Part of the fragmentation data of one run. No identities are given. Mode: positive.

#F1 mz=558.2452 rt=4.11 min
Strong [> 30 %]	558.2466

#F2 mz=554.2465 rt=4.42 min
Strong [> 30 %]	554.2457
Medium [5–30 %]	536.2374 518.2275
Weak [≤ 5 %]	395.2552 537.2494 519.2189

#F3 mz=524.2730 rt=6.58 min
Strong [> 30 %]	184.0735
Medium [5–30 %]	104.1075 522.3544 185.0766
Weak [≤ 5 %]	504.3457 125.0002 86.0965 339.2888 258.1101 463.2198

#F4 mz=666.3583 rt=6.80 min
Strong [> 30 %]	461.2657 666.3538 184.0733 443.2538
Medium [5–30 %]	228.0839 630.3340 462.2750 341.3027 504.3019 546.3152 290.0409 185.0766 444.2582 648.3473 308.0471 326.0602 206.0230 246.0956 327.0609 242.0187 188.0899 649.3432

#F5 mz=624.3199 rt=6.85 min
Strong [> 30 %]	622.0286
Medium [5–30 %]	283.0191 341.3054 540.0055 443.2537 624.3216 265.0087 461.2637
Weak [≤ 5 %]	558.0151 477.9904 342.3104 444.2572 176.9929 475.9922 203.0535 393.9703 357.0540

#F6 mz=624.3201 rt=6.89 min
Strong [> 30 %]	622.0288
Medium [5–30 %]	540.0052
Weak [≤ 5 %]	477.9883 558.0151 341.3056 283.0190 443.2553 184.0731 455.9882 475.9933 393.9695

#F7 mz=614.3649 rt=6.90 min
Strong [> 30 %]	341.3051 158.0807
Medium [5–30 %]	560.3365 342.3069 140.0716 176.0913 122.0601 542.3216 294.0728 220.0369 561.3365 543.3273
Weak [≤ 5 %]	159.0796 177.0967 276.0640 614.3600 295.0795 141.0743 343.3077

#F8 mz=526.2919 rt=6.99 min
Strong [> 30 %]	465.2351 184.0738 526.2873
Medium [5–30 %]	341.3049 466.2377 167.9798 185.9918 104.1080 483.2460 524.3687 342.3108 216.9875
Weak [≤ 5 %]	155.0101 234.9937 467.2393 185.0745 124.9374 173.0209 506.3623

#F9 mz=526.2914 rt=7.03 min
Strong [> 30 %]	184.0734
Medium [5–30 %]	524.3702 104.1073 506.3600 185.0764 341.3056
Weak [≤ 5 %]	125.0003 258.1101 86.0972

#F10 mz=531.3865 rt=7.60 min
Strong [> 30 %]	531.3879
Medium [5–30 %]	489.2995 349.1922 123.0410 369.3390 490.3089 193.0824

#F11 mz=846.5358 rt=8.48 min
Strong [> 30 %]	184.0728
Medium [5–30 %]	778.5349 782.5669 779.5375 146.9808 780.5510 846.5468 595.4804 720.4583 719.4595 783.5687 327.2204 721.4806 599.5130 573.4824 597.4859 781.5649
Weak [≤ 5 %]	437.2064 596.4778 200.9523 501.3569 86.0964

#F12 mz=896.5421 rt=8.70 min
Strong [> 30 %]	828.5537 645.4858 829.5547 769.4764
Medium [5–30 %]	770.4815 646.4906 146.9816 830.5626 184.0741 771.4970 86.0971 647.4963
Weak [≤ 5 %]	623.5038 200.9541 325.0050 782.5702 778.5381 723.4891 625.5157

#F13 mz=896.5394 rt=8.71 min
Strong [> 30 %]	828.5526 829.5545 645.4882 769.4796
Medium [5–30 %]	770.4803 646.4882 146.9822 623.5071 830.5607 184.0737 86.0965
Weak [≤ 5 %]	771.4729 624.5146 647.4910 478.3255 550.3275 325.0040 226.9525 831.5640 513.2402 441.2325 832.5845

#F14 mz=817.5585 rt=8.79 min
Strong [> 30 %]	184.0734
Medium [5–30 %]	645.4854 146.9817 769.4816 806.5681 185.0777 646.4899 770.4797
Weak [≤ 5 %]	807.5735 623.5023 86.0963 805.5608 804.5447 771.4786 124.9999 808.5790 624.5099

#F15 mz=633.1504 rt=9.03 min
Strong [> 30 %]	633.1490
Weak [≤ 5 %]	226.9518 355.0742 357.0701 223.0652 224.0609 281.0497 356.0679 361.0297 431.0935 372.1042 225.0474 184.0751 158.9631 631.4443 200.9502 282.0505 309.1617 239.1264 571.4344 358.0757 121.1047

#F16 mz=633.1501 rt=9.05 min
Strong [> 30 %]	633.1511
Medium [5–30 %]	226.9553 123.0420
Weak [≤ 5 %]	357.0677 158.9669 631.5205 226.8825 631.3148 356.0686 294.8701

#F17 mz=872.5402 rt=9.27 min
Strong [> 30 %]	804.5512 805.5541 745.4784 621.4843
Medium [5–30 %]	622.4901 146.9814 746.4805 806.5601 623.4960
Weak [≤ 5 %]	747.4893 807.5602 86.0972 599.5059 184.0740 600.5027 808.5718 748.4905

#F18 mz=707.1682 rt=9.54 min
Strong [> 30 %]	707.1687 184.0736
Medium [5–30 %]	200.9532 226.9496 185.0758
Weak [≤ 5 %]	237.1105 643.5273 125.0023 158.9642 705.4796 336.9293 153.0518 195.0981 197.0805 123.0403 251.1281 180.1138 223.0956 181.0793 310.9307 349.1929 460.3093

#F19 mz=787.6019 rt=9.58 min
Strong [> 30 %]	184.0735
Medium [5–30 %]	185.0764 649.5164 164.0084
Weak [≤ 5 %]	784.5788 747.4951 186.0779 650.5186 120.9659 627.5376

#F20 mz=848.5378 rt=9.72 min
Strong [> 30 %]	780.5507 781.5535 721.4778 597.4855 146.9817
Medium [5–30 %]	782.5601 722.4822 598.4896 575.5057 723.4818
Weak [≤ 5 %]	599.4999 576.5060 86.0970 184.0739 783.5718 724.4979 577.5078 200.9527

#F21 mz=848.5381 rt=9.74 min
Strong [> 30 %]	780.5502 781.5554 721.4775 597.4862
Medium [5–30 %]	146.9820 722.4802 782.5593 598.4902 575.5036 576.5078 723.4882
Weak [≤ 5 %]	184.0744 783.5627 599.4941 848.5449

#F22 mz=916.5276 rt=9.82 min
Strong [> 30 %]	780.5525 781.5538 721.4781
Medium [5–30 %]	597.4861 146.9812 782.5588 722.4810 598.4922 575.5068
Weak [≤ 5 %]	86.0971 723.4886 783.5652 848.5385 599.4969 576.5060 226.9549

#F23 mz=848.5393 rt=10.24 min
Strong [> 30 %]	780.5520 781.5550 721.4770
Medium [5–30 %]	146.9820 597.4861 782.5629 722.4814 598.4886 575.5043 723.4885 599.4951
Weak [≤ 5 %]	783.5660 576.5093 226.9525 577.5165

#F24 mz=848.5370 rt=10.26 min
Strong [> 30 %]	780.5522 781.5546 721.4784 597.4862
Medium [5–30 %]	146.9820 722.4815 782.5604 598.4897 575.5051 723.4885
Weak [≤ 5 %]	226.9522 599.4928 783.5654 576.5082 86.0969 164.9917 216.9236

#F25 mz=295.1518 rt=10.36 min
Strong [> 30 %]	90.9768 158.9649
Medium [5–30 %]	237.1106 123.0412 179.0690 181.0848 235.0938 293.1359 293.1702 226.9535 195.1036
Weak [≤ 5 %]	295.1521

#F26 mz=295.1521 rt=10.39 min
Strong [> 30 %]	90.9765 158.9648
Medium [5–30 %]	237.1099 179.0684 235.0950 226.9502 293.1390 235.1315 295.1499 179.1033
Weak [≤ 5 %]	221.1168 223.0912 123.0407 161.0184 293.2564

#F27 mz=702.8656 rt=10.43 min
Strong [> 30 %]	226.9516
Medium [5–30 %]	158.9651 362.9268 671.3838 200.9512
Weak [≤ 5 %]	294.9397 672.3863 216.9227 137.0572 430.9102 211.0959 227.9575 90.9765 483.2409

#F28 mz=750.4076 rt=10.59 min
Strong [> 30 %]	709.3808 711.3806 710.3843
Medium [5–30 %]	712.3839 226.9508
Weak [≤ 5 %]	216.9230 713.3853 200.9542 693.3538

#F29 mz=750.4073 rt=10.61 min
Strong [> 30 %]	709.3810 711.3799 710.3838
Medium [5–30 %]	712.3829 226.9534
Weak [≤ 5 %]	713.3794 216.9232

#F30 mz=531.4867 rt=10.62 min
Strong [> 30 %]	531.4850
Medium [5–30 %]	200.9519 158.9644 226.9526 90.9779
Weak [≤ 5 %]	197.0784 123.0430 211.0945 191.0281 529.3804 195.0962 179.0680 137.0573 336.9281 193.0857 529.3182 216.9233 268.9572 190.9273 223.0952 255.1208

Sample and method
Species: Mus musculus
MS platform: maXis
Preparation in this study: Frozen tissue extracted with methanol-water (4:1); reverse phase C18 LC-MS/MS, positive electrospray, maXis II QTOF.
Study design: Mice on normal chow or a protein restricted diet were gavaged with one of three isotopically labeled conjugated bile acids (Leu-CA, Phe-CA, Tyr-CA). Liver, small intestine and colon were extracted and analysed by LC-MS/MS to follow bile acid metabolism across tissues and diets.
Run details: extract: methanol-water (4:1); material: liver; latitude and longitude as deposited: 32.88 N, 117.23 W; medium: normal chow; treatment: gavage of labeled Tyr-CA; method: C18 reverse phase, ESI positive, maXis II; sex: female
Project: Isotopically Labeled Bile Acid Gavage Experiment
